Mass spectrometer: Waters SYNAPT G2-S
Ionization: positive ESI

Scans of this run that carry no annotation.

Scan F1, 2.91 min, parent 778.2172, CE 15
peak_mz <- c(70.064, 155.080, 181.061, 257.129, 261.129, 291.241, 529.829, 532.236, 587.089, 600.036, 644.613, 671.512, 682.029, 687.337, 687.799, 701.676, 724.036, 729.362, 738.867, 750.051, 764.035, 773.560)
intensity <- c(64, 54, 46, 61, 55, 45, 44, 45, 52, 64, 52, 45, 46, 60, 44, 56, 75, 63, 61, 49, 100, 47)

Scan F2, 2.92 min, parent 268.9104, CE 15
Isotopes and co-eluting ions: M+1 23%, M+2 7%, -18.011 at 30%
peak_mz <- c(84.043, 88.914, 135.014, 137.003, 137.065, 147.996, 167.969, 168.115, 176.901, 180.875, 180.919, 187.872, 201.114, 206.819, 210.881, 210.924, 213.102, 215.088, 221.034, 240.277, 254.075, 254.124)
intensity <- c(64, 61, 88, 36, 74, 38, 48, 50, 100, 38, 60, 86, 98, 55, 55, 43, 45, 50, 40, 45, 74, 64)

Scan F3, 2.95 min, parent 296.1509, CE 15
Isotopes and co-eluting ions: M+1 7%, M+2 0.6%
peak_mz <- c(50.038, 54.050, 92.062, 130.957, 148.923, 156.183, 159.833, 173.875, 183.911, 191.983, 194.241, 204.822, 214.021, 220.844, 236.858, 250.064, 250.993, 253.904, 254.765, 263.723, 265.270, 281.835)
intensity <- c(57, 69, 57, 69, 78, 47, 71, 49, 63, 57, 57, 51, 49, 53, 71, 59, 51, 61, 53, 82, 100, 53)

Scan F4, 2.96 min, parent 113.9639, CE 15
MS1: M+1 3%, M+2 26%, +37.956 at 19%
peak_mz <- c(67.439, 80.057, 91.523, 100.398)
intensity <- c(22, 100, 15, 21)

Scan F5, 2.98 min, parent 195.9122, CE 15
peak_mz <- c(71.928, 72.936, 109.960, 113.963, 113.978, 118.924, 136.929, 138.949, 140.960, 156.964)
intensity <- c(38, 40, 53, 27, 76, 42, 100, 60, 47, 33)

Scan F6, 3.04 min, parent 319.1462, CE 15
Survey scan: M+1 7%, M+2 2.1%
peak_mz <- c(117.932, 118.920, 130.063, 130.875, 141.970, 150.912, 167.058, 172.860, 173.017, 175.088, 201.886, 204.832, 213.119, 218.005, 221.095, 235.172, 238.853, 266.118, 281.118, 283.832, 310.035, 315.024)
intensity <- c(43, 63, 37, 33, 28, 33, 33, 52, 50, 56, 56, 59, 100, 35, 31, 67, 78, 31, 78, 31, 46, 35)

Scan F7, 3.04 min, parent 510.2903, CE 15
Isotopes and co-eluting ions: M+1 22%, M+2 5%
peak_mz <- c(95.015, 155.999, 169.095, 185.091, 213.100, 247.909, 271.848, 307.767, 312.728, 319.192, 339.242, 346.786, 347.717, 353.043, 374.775, 379.822, 387.734, 391.785, 423.817, 431.788, 448.299, 503.672)
intensity <- c(100, 37, 79, 41, 35, 35, 35, 37, 47, 67, 53, 42, 37, 47, 60, 56, 79, 56, 47, 42, 44, 56)

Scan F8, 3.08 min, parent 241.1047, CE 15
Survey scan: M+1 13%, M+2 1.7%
peak_mz <- c(73.990, 92.982, 95.869, 128.874, 131.968, 132.822, 136.821, 138.053, 139.108, 142.006, 144.863, 155.124, 182.212, 184.889, 185.031, 193.018, 194.201, 199.790, 200.905, 204.992, 212.051, 217.003)
intensity <- c(24, 26, 24, 26, 45, 28, 34, 61, 33, 34, 32, 24, 34, 27, 27, 45, 38, 32, 100, 27, 31, 30)

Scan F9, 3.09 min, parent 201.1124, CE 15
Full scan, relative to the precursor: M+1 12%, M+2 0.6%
peak_mz <- c(72.936, 114.959, 126.899, 126.934, 137.006, 142.957, 144.913, 175.093)
intensity <- c(32, 25, 25, 53, 39, 41, 47, 100)

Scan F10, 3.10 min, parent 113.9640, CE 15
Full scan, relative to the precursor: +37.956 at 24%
peak_mz <- c(76.243, 78.325)
intensity <- c(53, 100)

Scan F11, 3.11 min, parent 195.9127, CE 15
peak_mz <- c(72.938, 78.044, 81.072, 108.053, 108.960, 114.960, 118.921, 120.952, 120.956, 152.952, 153.911)
intensity <- c(20, 19, 46, 17, 25, 20, 19, 100, 15, 84, 35)

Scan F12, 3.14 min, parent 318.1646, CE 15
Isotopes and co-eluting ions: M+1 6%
peak_mz <- c(69.976, 84.893, 103.059, 107.993, 142.016, 165.842, 179.087, 190.889, 192.031, 192.147, 201.821, 202.860, 209.842, 225.063, 244.820, 247.245, 249.831, 287.899, 289.187, 296.224, 312.813, 318.162)
intensity <- c(100, 63, 88, 42, 42, 62, 51, 42, 45, 40, 42, 42, 40, 40, 42, 65, 38, 40, 48, 80, 58, 74)
